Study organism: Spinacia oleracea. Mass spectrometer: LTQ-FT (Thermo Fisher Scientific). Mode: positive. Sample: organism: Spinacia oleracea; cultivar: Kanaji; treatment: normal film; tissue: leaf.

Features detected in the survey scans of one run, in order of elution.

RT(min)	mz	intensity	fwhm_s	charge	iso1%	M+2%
42.70	921.366	9.7e3	17	-	-	-
42.70	482.325	9.1e3	11	-	-	-
42.70	1105.629	8.0e3	23	-	-	-
42.73	614.249	1.5e4	17	-	-	-
42.73	394.878	8.7e3	17	-	-	-
42.73	691.007	7.7e3	9	-	-	-
42.73	460.685	7.0e3	7	-	-	-
42.77	502.571	9.0e3	17	-	-	-
42.77	425.255	8.0e3	44	-	-	-
42.77	460.691	7.9e3	19	-	-	-
42.77	425.259	7.4e3	22	-	-	-
42.86	541.282	1.8e4	28	-	-	-
42.86	552.841	1.0e4	13	-	-	-
42.86	625.277	8.7e3	248	-	-	-
42.89	350.117	1.8e4	76	1	20	-
42.89	552.856	8.3e3	6	-	-	-
42.89	425.275	8.2e3	13	-	-	-
43.02	691.058	1.6e4	11	-	-	-
43.02	614.276	1.6e4	11	-	-	-
43.02	552.847	1.4e4	20	-	-	-
43.02	789.777	1.3e4	11	-	-	-
43.02	394.895	1.2e4	13	-	-	-
43.02	425.269	1.1e4	18	-	-	-
43.02	460.710	1.0e4	5	-	-	-
43.02	502.590	9.9e3	20	-	-	-
43.02	368.568	8.2e3	17	-	-	-
43.05	480.310	1.6e4	22	1	22	-
43.05	260.170	1.6e4	9	-	-	-
43.05	308.001	1.5e4	17	1	16	-
43.05	614.267	1.3e4	9	-	-	-
43.05	691.045	1.3e4	35	-	-	-
43.05	789.765	9.5e3	35	-	-	-
43.05	921.390	8.5e3	15	-	-	-
43.08	1128.619	2.1e4	16	1	82	31
43.08	1039.676	1.9e4	13	1	57	21
43.08	173.450	8.9e3	11	-	-	-
43.11	541.617	7.3e3	26	-	-	-
43.14	236.184	1.9e4	34	-	-	-
43.14	394.892	7.9e3	37	-	-	-
43.17	614.255	1.3e4	9	-	-	-
43.17	502.579	7.2e3	9	-	-	-
43.23	552.811	1.1e4	19	-	-	-
43.23	502.561	7.7e3	11	-	-	-
43.23	394.870	7.7e3	11	-	-	-
43.26	921.344	7.1e3	11	-	-	-
43.29	381.036	8.1e3	48	-	-	-
43.32	308.001	1.6e4	23	-	-	-
43.36	691.045	9.0e3	6	-	-	-
43.36	789.762	7.2e3	8	-	-	-
43.39	691.033	1.4e4	23	-	-	-
43.39	789.749	1.0e4	23	-	-	-
43.43	309.998	1.8e4	114	-	-	-
43.43	552.828	1.1e4	28	-	-	-
43.43	425.256	7.5e3	30	-	-	-
43.49	541.282	2.1e4	96	-	-	-
43.53	691.006	1.4e4	6	-	-	-
43.53	552.811	1.1e4	12	-	-	-
43.53	425.242	9.4e3	16	-	-	-
43.53	502.557	8.9e3	8	-	-	-
43.53	368.544	7.2e3	14	-	-	-
43.59	614.260	1.2e4	10	-	-	-
43.59	812.420	7.5e3	49	-	-	-
43.63	236.184	1.9e4	16	-	-	-
43.63	394.884	9.2e3	14	-	-	-
43.63	425.259	8.0e3	8	-	-	-
43.66	308.001	1.5e4	14	-	-	-
43.66	789.758	8.4e3	16	-	-	-
43.66	502.580	7.7e3	31	-	-	-
43.76	469.355	1.3e4	102	-	-	-
43.76	691.029	1.3e4	51	-	-	-
43.76	748.510	9.3e3	69	-	-	-
43.76	394.878	8.7e3	8	-	-	-
43.76	1105.633	7.1e3	29	-	-	-
43.79	552.822	1.0e4	15	-	-	-
43.79	614.236	9.9e3	15	-	-	-
43.79	425.251	7.8e3	15	-	-	-
43.79	921.351	7.6e3	24	-	-	-
43.82	729.495	1.5e4	59	1	40	-
43.82	691.017	1.3e4	15	-	-	-
43.82	789.731	1.0e4	11	-	-	-
43.82	959.611	7.4e3	13	1	36	-
43.82	1105.610	7.3e3	11	-	-	-
43.85	1416.895	7.6e3	21	1	93	46
43.85	425.259	7.0e3	27	-	-	-
43.89	517.338	1.7e4	13	1	26	-
43.89	534.365	1.3e4	11	1	24	-
43.89	956.623	7.5e3	59	-	-	-
43.89	996.642	7.3e3	9	-	-	-
43.92	691.057	9.6e3	19	-	-	-
43.92	1226.813	7.7e3	13	-	-	-
43.92	789.778	7.3e3	15	-	-	-
43.98	350.117	1.7e4	49	1	18	-
43.98	552.826	1.1e4	45	-	-	-
43.98	425.252	7.9e3	50	-	-	-
43.98	460.690	7.9e3	26	-	-	-
44.01	394.883	7.5e3	20	-	-	-
44.01	502.574	7.1e3	36	-	-	-
44.04	747.506	2.0e4	61	-	-	-
44.04	764.533	1.9e4	69	1	52	-
44.11	691.044	1.3e4	27	-	-	-
